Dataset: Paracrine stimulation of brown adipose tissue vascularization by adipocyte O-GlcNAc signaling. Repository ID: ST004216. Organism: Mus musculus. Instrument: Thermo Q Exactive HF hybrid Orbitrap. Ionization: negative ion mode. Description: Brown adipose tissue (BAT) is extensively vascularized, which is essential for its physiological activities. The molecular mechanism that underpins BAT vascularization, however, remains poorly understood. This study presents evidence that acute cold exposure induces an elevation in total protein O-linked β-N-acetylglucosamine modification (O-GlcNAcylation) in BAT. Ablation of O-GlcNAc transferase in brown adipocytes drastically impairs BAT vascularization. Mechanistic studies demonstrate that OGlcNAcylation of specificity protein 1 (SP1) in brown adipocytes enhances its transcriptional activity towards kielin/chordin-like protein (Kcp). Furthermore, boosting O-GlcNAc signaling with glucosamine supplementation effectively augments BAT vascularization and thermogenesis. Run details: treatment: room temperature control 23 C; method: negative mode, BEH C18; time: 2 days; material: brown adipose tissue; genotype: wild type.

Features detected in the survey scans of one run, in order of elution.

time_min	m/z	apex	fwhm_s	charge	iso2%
2.92	305.1440	1.6e4	8	-	-
2.92	322.0942	1.5e4	5	-	-
2.92	355.0619	1.4e4	6	-	-
2.92	344.0888	1.3e4	3	-	-
2.93	130.9923	7.7e4	16	-	-
2.93	338.0718	6.7e4	5	1	-
2.93	359.1094	1.5e4	5	-	-
2.93	292.0750	1.4e4	5	-	-
2.93	485.2097	1.3e4	4	-	-
2.94	221.0930	1.8e5	3	1	-
2.94	276.1011	1.3e5	6	1	-
2.94	161.0457	8.8e4	8	-	-
2.94	244.0759	1.9e4	3	-	-
2.94	518.1771	1.3e4	3	-	-
2.94	507.2039	1.3e4	5	-	-
2.95	439.2170	2.0e5	4	1	-
2.95	293.0913	1.8e5	5	1	-
2.95	212.0021	1.4e5	7	1	-
2.95	126.9051	8.2e4	16	-	-
2.95	501.1870	5.1e4	4	1	-
2.95	664.3043	4.8e4	4	1	-
2.95	455.1907	3.2e4	4	1	-
2.95	257.0487	2.4e4	15	-	-
2.95	328.0727	2.1e4	5	-	-
2.95	277.1177	2.1e4	5	-	-
2.95	438.2106	2.1e4	5	-	-
2.95	648.3269	2.0e4	4	1	-
2.95	207.9109	1.7e4	5	-	-
2.95	423.2432	1.6e4	5	-	-
2.95	670.3210	1.5e4	4	-	-
2.96	417.2351	1.7e5	4	1	-
2.96	266.0723	6.5e4	5	1	32
2.96	222.0262	5.5e4	4	-	-
2.96	146.0915	3.2e4	4	-	-
2.96	235.1086	3.1e4	4	-	-
2.96	208.3182	1.8e4	4	-	-
2.96	264.0490	1.8e4	5	-	-
2.96	472.2180	1.7e4	5	-	-
2.97	231.0443	8.6e4	4	1	-
2.97	124.0074	8.4e4	6	-	-
2.97	120.0757	8.2e4	5	-	-
2.97	191.0198	8.1e4	7	-	-
2.97	96.9696	7.7e4	7	-	-
2.97	121.0820	6.8e4	4	1	-
2.97	116.9286	6.6e4	8	-	-
2.97	87.0087	3.6e4	50	-	-
2.97	100.9336	3.3e4	9	-	-
2.97	133.0143	3.2e4	7	-	-
2.97	308.0986	2.8e4	7	-	-
2.97	164.1242	2.5e4	5	-	-
2.97	416.2288	2.1e4	4	-	-
2.97	180.0337	2.0e4	6	-	-
2.97	206.1014	1.8e4	5	-	-
2.97	244.0904	1.8e4	4	-	-
2.97	145.0507	1.7e4	8	-	-
2.97	304.1301	1.7e4	4	-	-
2.97	314.1720	1.6e4	7	-	-
2.97	112.9373	1.4e4	6	-	-
2.97	173.0092	1.4e4	7	-	-
2.98	412.2037	1.1e5	3	1	-
2.98	101.0244	9.7e4	11	-	-
2.98	659.2730	3.6e4	3	1	-
2.98	301.1304	3.1e4	5	1	-
2.98	110.9758	2.3e4	6	-	-
2.98	195.0510	1.5e4	7	-	-
2.98	548.1131	1.4e4	4	-	-
2.98	643.2953	1.4e4	2	1	-
2.98	345.1779	1.4e4	5	-	-
2.98	154.0623	1.2e4	7	-	-
2.98	133.9918	1.2e4	9	-	-
2.98	355.2349	1.2e4	6	-	-
2.99	434.1855	1.3e5	4	1	-
2.99	276.0544	3.4e4	5	-	-
2.99	246.0439	3.2e4	4	-	-
2.99	496.1557	3.1e4	4	-	-
2.99	204.0801	3.1e4	5	-	-
2.99	212.1039	2.9e4	8	-	-
2.99	611.1383	2.2e4	3	-	-
2.99	316.1513	2.0e4	8	-	-
2.99	450.1594	1.9e4	4	1	-
2.99	208.9849	1.6e4	8	-	-
2.99	418.2120	1.4e4	3	-	-
3.00	116.0506	8.6e4	5	-	-
3.00	407.1724	4.2e4	3	1	-
3.00	654.2417	2.4e4	3	-	-
3.00	159.0929	1.9e4	5	-	-
3.00	272.0860	1.4e4	4	-	-
3.00	404.1044	1.3e4	9	-	-
3.00	371.1934	1.2e4	9	-	-
3.01	288.0599	1.1e5	4	1	-
3.01	429.1542	8.7e4	3	1	-
3.01	271.0755	6.8e4	6	1	-
3.01	261.0409	4.9e4	4	1	30
3.01	142.0663	2.3e4	5	-	-
3.01	315.1673	2.1e4	6	-	-
3.01	445.1283	1.6e4	3	-	-
3.01	649.2106	1.5e4	3	-	-
3.01	228.0335	1.5e4	5	-	-
3.02	320.0809	3.0e5	3	1	4
3.02	271.0697	9.1e4	5	1	-
3.02	130.9923	8.5e4	33	-	-
3.02	491.1244	2.6e4	3	-	-
3.02	323.0413	1.9e4	5	-	-
3.02	489.2309	1.3e4	4	-	-
3.03	383.0765	5.7e4	4	1	-
3.03	333.0404	5.6e4	4	1	-
3.03	433.1725	2.1e4	11	-	-
3.03	317.0628	1.6e4	3	-	-
3.03	396.1267	1.3e4	3	-	-
3.03	287.0437	1.3e4	4	-	-
3.03	350.0305	1.2e4	4	-	-
3.04	401.0279	1.7e4	3	-	-
3.04	227.0131	1.7e4	4	-	-
3.05	572.1152	4.5e4	6	1	-
3.06	226.1196	1.7e4	4	-	-
3.07	88.0404	3.3e4	42	-	-
3.07	426.2357	1.7e4	6	-	-
3.08	101.0244	9.4e4	7	-	-
3.08	204.0665	3.4e4	7	-	-
3.08	179.0562	1.8e4	26	-	-
3.11	686.1445	4.7e4	3	1	-
3.13	161.0457	8.5e4	7	-	-
3.13	560.5914	2.0e4	3	-	-
3.13	266.1031	1.9e4	8	-	-
3.14	725.1195	1.9e4	2	2	-
3.14	145.0507	1.6e4	8	-	-
3.15	112.9857	1.2e5	17	-	-
3.15	75.0087	1.0e5	12	-	-
3.15	582.1913	5.1e4	5	1	10
3.15	433.1623	1.9e4	4	1	-
3.15	273.0912	1.7e4	11	1	-
3.16	370.1668	4.6e4	4	1	-
3.16	595.1424	3.3e4	7	-	-
3.16	280.1348	1.2e4	4	1	-
3.17	421.2204	1.4e4	4	1	-
3.18	171.0122	3.9e4	6	1	-
3.18	145.0507	1.5e4	3	-	-
3.18	101.0244	9.0e4	3	-	-
3.19	161.0456	7.7e4	2	-	-
3.19	429.1101	1.7e4	4	-	-
3.20	365.1353	2.4e4	4	1	-
3.20	179.0561	1.3e4	3	-	-
3.21	112.9857	1.2e5	2	-	-
3.21	371.1046	2.3e4	6	-	-
3.21	412.2565	1.3e4	5	-	-
3.22	304.9138	3.1e4	33	-	-
3.22	190.0510	1.4e4	4	-	-
3.22	260.1038	1.3e4	3	-	-
3.22	383.2411	1.2e4	6	-	-
3.22	216.1240	1.2e4	5	-	-
3.23	130.0874	1.8e5	12	-	-
3.23	761.1598	1.5e4	2	1	-
3.23	145.0507	1.5e4	2	-	-
3.23	220.0978	1.6e4	4	-	-
3.23	229.1556	1.2e4	7	-	-
3.24	326.0629	3.3e4	4	1	-
3.24	263.0671	1.6e4	4	-	-
3.24	321.9041	1.2e4	31	-	-
3.26	192.0667	2.0e5	6	1	-
3.26	186.1136	1.3e5	7	1	-
3.26	143.9157	4.0e4	232	-	-
3.26	399.1442	2.7e4	8	1	-
3.26	74.0247	1.3e4	7	-	-
3.28	241.1192	2.8e4	6	-	-
3.28	145.0507	1.5e4	3	-	-
3.29	685.1366	1.7e4	5	2	-
3.30	124.0404	6.5e4	74	-	-
3.30	191.9463	5.8e4	32	-	-
3.30	595.1423	4.0e4	3	1	-
3.30	320.0808	3.3e4	6	1	-
3.31	172.0980	3.9e4	6	-	-
3.34	119.9470	5.5e4	34	-	-
3.35	101.0244	8.7e4	10	-	-
3.35	521.6076	2.1e4	12	-	-
3.36	164.9273	2.8e4	20	-	-
3.38	161.0457	9.1e4	12	-	-
3.38	260.1038	1.6e4	5	-	-
3.38	328.1877	1.2e4	12	-	-
3.38	164.9273	3.0e4	12	-	-
3.38	288.9362	1.7e4	32	-	-
3.38	145.0507	1.4e4	3	-	-
3.39	112.9857	1.3e5	11	-	-
3.39	146.9614	5.9e4	31	-	-
3.39	234.0804	1.1e4	5	-	-
3.41	163.0402	2.2e4	7	1	-
3.42	685.1366	1.8e5	3	2	-
3.42	344.1827	1.5e4	6	-	-
3.42	696.1278	1.4e4	3	2	-
3.42	208.9364	1.4e4	31	-	-
3.43	259.9334	1.2e4	31	-	-
3.45	782.1376	1.4e4	4	1	-
3.47	359.1281	1.4e4	6	1	-
3.47	310.9309	1.3e4	31	-	-
3.48	129.9759	5.3e4	31	-	-
3.48	242.9433	3.7e4	32	-	-
3.48	281.1075	2.5e4	32	1	-
3.48	385.2091	2.1e4	5	1	-
3.48	121.9441	1.8e4	36	-	-
3.48	319.1398	1.3e4	5	-	-
3.50	145.0507	1.7e4	7	-	-
3.51	229.1555	4.6e4	4	1	-
3.51	1042.2250	1.6e4	3	1	-
3.51	728.1548	1.4e4	3	1	-
3.52	130.0874	1.8e5	380	-	-
3.52	116.0719	6.8e4	3	-	-
3.52	216.1240	2.0e4	7	-	-
3.52	102.9568	2.0e4	31	-	-
3.52	190.0623	1.7e4	4	-	-
3.54	284.1613	4.2e4	6	1	-
3.54	355.1987	1.1e4	4	-	-
3.55	735.1539	3.3e4	3	1	-
3.55	167.0827	1.5e4	4	-	-
3.56	356.0813	2.1e5	5	2	-
3.56	101.0244	8.8e4	5	-	-
3.56	227.1400	4.8e4	16	-	-
3.56	149.0768	2.3e4	2	1	-
3.56	183.0047	1.3e4	5	-	-
3.57	243.1235	2.4e4	5	-	-
3.58	184.0979	1.8e4	5	-	-
3.59	323.0884	2.6e5	5	1	-
3.59	116.0717	9.1e4	53	-	-
3.59	290.0338	3.4e4	4	-	-
3.59	148.0707	3.0e4	4	-	-
3.59	201.1132	2.9e4	6	-	-
3.59	179.0561	1.9e4	49	-	-
3.59	145.0507	1.7e4	6	-	-
3.59	562.1308	1.7e4	3	-	-
3.59	399.0997	1.3e4	5	-	-
3.60	191.0198	1.6e5	6	1	-
3.60	806.1350	1.4e5	7	1	-
3.60	87.1302	1.1e5	5	-	-
3.60	101.0244	9.4e4	6	-	-
3.60	112.9373	4.9e4	6	-	-
3.60	309.0583	4.0e4	4	1	-
3.60	111.0200	3.5e4	48	-	-
3.60	88.0404	3.4e4	28	-	-
3.60	196.0400	2.7e4	5	-	-
3.60	87.2416	1.8e4	5	-	-
3.60	79.2433	1.7e4	3	-	-
3.60	790.1616	1.2e4	6	-	-
3.61	121.0296	7.2e4	97	-	-
3.61	868.1067	4.4e4	7	1	9
3.61	111.0088	1.9e4	7	-	-
3.61	822.1085	1.3e4	7	1	-
3.61	803.1264	1.2e4	5	1	-
3.61	414.2721	1.2e4	4	-	-
3.62	161.0457	9.1e4	15	-	-
3.62	218.0491	6.8e4	5	1	-
3.62	75.0087	9.8e4	29	-	-
3.62	116.0718	8.5e4	7	-	-
3.62	87.0087	3.3e4	3	-	-
3.62	890.0884	1.6e4	7	1	-
3.63	228.0335	2.2e4	5	-	-
3.64	852.1294	1.2e4	6	-	-
3.67	126.9051	5.5e4	6	-	-
3.67	782.1379	1.3e4	7	-	-
3.67	206.0822	4.9e4	5	1	-
3.67	160.9356	1.2e4	238	-	-
3.69	215.1124	5.2e4	5	-	-
3.69	471.2570	1.3e4	3	-	-
3.70	183.0299	4.1e4	8	1	-
3.71	201.1132	6.0e4	4	1	-
3.72	261.1275	1.4e4	3	-	-
3.73	99.9258	2.4e4	46	-	-
3.74	184.0979	3.5e4	5	1	-
3.75	216.1240	2.9e4	3	1	-
3.75	401.1830	2.2e4	3	1	-
3.75	336.1866	1.3e4	3	-	-
3.78	202.1085	1.2e5	5	1	-
3.78	129.9759	7.0e4	8	-	-
3.78	332.1615	1.7e4	3	1	-
3.79	101.0244	8.6e4	10	-	-
3.79	88.0404	3.6e4	13	-	-
3.79	571.7338	1.6e4	5	2	-
3.79	293.1504	1.4e4	3	-	-
3.80	260.0595	3.1e5	4	1	5
3.80	216.0698	4.8e4	4	1	-
3.80	184.0438	2.1e4	4	-	-
3.81	130.9923	8.1e4	54	-	-
3.84	99.0087	1.2e4	5	-	-
3.85	178.9490	1.2e4	232	-	-
3.86	229.1384	1.5e4	4	-	-
3.86	315.0906	1.4e4	4	1	-
3.86	226.1196	7.3e4	4	1	-
3.86	243.1235	1.6e4	5	-	-
3.88	261.1275	1.2e4	3	-	-
3.89	335.1683	2.0e4	3	-	-
3.90	262.0388	4.0e4	3	1	-
3.90	458.2618	2.6e4	2	1	-
3.90	145.0507	1.8e4	12	-	-
3.91	455.0971	1.2e5	4	1	2
3.91	304.9138	3.3e4	127	-	-
3.92	260.0595	4.8e4	4	1	-
3.92	191.0350	1.6e4	3	-	-
3.93	121.0296	1.4e5	10	-	-
3.93	340.1183	5.8e4	3	1	-
3.93	277.1225	4.0e4	3	1	-
3.93	88.0404	3.4e4	9	-	-
3.93	313.0993	2.6e4	3	-	-
3.93	321.9040	1.2e4	89	-	-
3.95	437.0866	2.4e4	4	1	-
3.95	172.0980	8.7e4	4	-	-
3.95	330.2034	2.5e4	3	1	-
3.96	121.0296	1.8e5	4	1	-
3.96	800.1482	1.3e4	4	-	-
3.99	129.9759	8.0e4	14	-	-
3.99	218.0821	3.1e4	4	-	-
4.00	145.0871	7.4e4	4	1	-
4.01	101.0244	8.2e4	3	-	-
4.01	240.1240	1.4e4	7	-	-
4.01	99.0088	1.2e4	14	-	-
4.01	161.0457	8.8e4	7	-	-
4.01	281.1075	3.0e4	93	-	-
4.03	222.0519	1.3e4	3	-	-
4.03	182.0459	2.4e4	4	-	-
4.05	236.0927	7.6e4	3	1	-
4.05	271.9843	1.2e4	4	-	-
4.06	187.0071	1.0e5	3	1	5
4.06	129.9759	7.7e4	6	-	-
4.06	126.9051	5.3e4	6	-	-
4.06	208.9364	1.9e4	147	-	-
4.06	145.0507	1.7e4	3	-	-
4.07	100.9336	3.2e4	33	-	-
4.08	232.1189	2.0e4	3	-	-
4.08	179.0561	1.7e4	7	-	-
4.08	260.1037	7.9e4	3	1	-
4.08	318.1458	7.1e4	4	1	-
4.08	177.0718	6.2e4	3	1	-
4.08	269.1340	2.5e4	3	-	-
4.08	213.1132	2.0e4	5	-	-
4.08	263.1398	1.7e4	3	-	-
4.09	101.0244	8.3e4	5	-	-
4.10	145.0507	1.5e4	3	-	-
4.11	257.0753	1.3e4	3	-	-
4.13	628.8304	1.4e4	2	2	-
4.14	168.9894	1.7e5	2	-	-
4.14	687.8526	1.7e4	3	2	-
4.14	337.1403	1.3e4	4	-	-
4.15	87.0087	3.7e4	83	-	-
4.15	480.6241	1.5e4	3	2	-
4.16	129.9759	8.7e4	4	-	-
4.16	101.0244	8.3e4	5	-	-
4.19	297.9566	2.5e4	4	-	-
4.19	158.9787	8.0e4	19	-	-
4.19	126.9051	6.1e4	12	-	-
4.19	288.9362	1.8e4	142	-	-
4.19	145.0507	1.6e4	5	-	-
4.20	226.1084	1.4e4	4	-	-
4.21	129.9759	9.1e4	3	-	-
4.21	101.0244	8.7e4	6	-	-
4.22	161.0457	9.8e4	6	-	-
4.22	134.0473	3.5e4	8	-	-
4.23	124.0404	6.6e4	11	-	-
4.24	342.0877	6.8e4	3	1	-
4.24	102.9568	4.1e4	39	-	-
4.24	332.0588	1.3e4	3	-	-
4.24	228.1241	1.2e4	4	-	-
4.25	161.0457	8.9e4	4	-	-
4.25	200.1292	3.7e4	3	1	-
4.25	371.2299	1.7e4	4	-	-
4.26	145.0507	1.8e4	4	-	-
4.27	784.1536	1.7e4	3	1	-
4.27	327.1349	1.3e4	3	-	-
4.27	99.0088	1.2e4	12	-	-
4.29	101.0244	8.1e4	2	-	-
4.29	358.1982	1.7e4	4	-	-
4.30	145.0507	1.6e4	4	-	-
4.30	359.1249	1.1e4	3	-	-
4.32	99.0087	1.3e4	7	-	-
4.32	129.9758	9.5e4	3	-	-
4.32	250.1083	4.7e4	3	1	-
4.32	259.1383	1.6e4	3	-	-
4.32	179.0561	1.6e4	11	-	-
4.32	245.1504	1.1e4	3	-	-
4.33	101.0244	8.3e4	5	-	-
4.33	294.1506	1.5e4	3	-	-
4.33	372.9013	1.4e4	121	-	-
4.34	102.9568	4.0e4	3	-	-
4.35	243.1711	2.3e4	6	1	-
4.36	209.1295	1.4e4	4	-	-
4.39	236.0960	2.3e4	3	-	-
4.39	129.9759	1.0e5	6	-	-
4.39	633.2049	2.5e4	3	1	-
4.39	175.9595	1.7e4	312	-	-
4.40	404.1925	2.1e4	3	-	-
4.40	163.0766	1.7e4	3	-	-
4.42	101.0244	8.3e4	2	-	-
4.42	179.0561	1.7e4	32	-	-
4.43	161.0457	9.1e4	14	-	-
4.43	204.0665	2.0e4	4	-	-
4.44	182.9886	2.2e4	37	-	-
4.45	112.9857	2.2e5	50	-	-
4.45	285.0799	1.2e5	6	1	5
4.45	307.0619	1.5e4	6	-	-
4.45	261.1241	1.3e4	12	-	-
4.45	242.1396	1.2e4	4	-	-
4.46	438.1266	2.4e5	3	1	-
4.46	421.1364	1.8e5	3	1	-
4.46	255.0886	1.6e5	3	1	-
4.46	411.1076	1.6e5	3	1	31
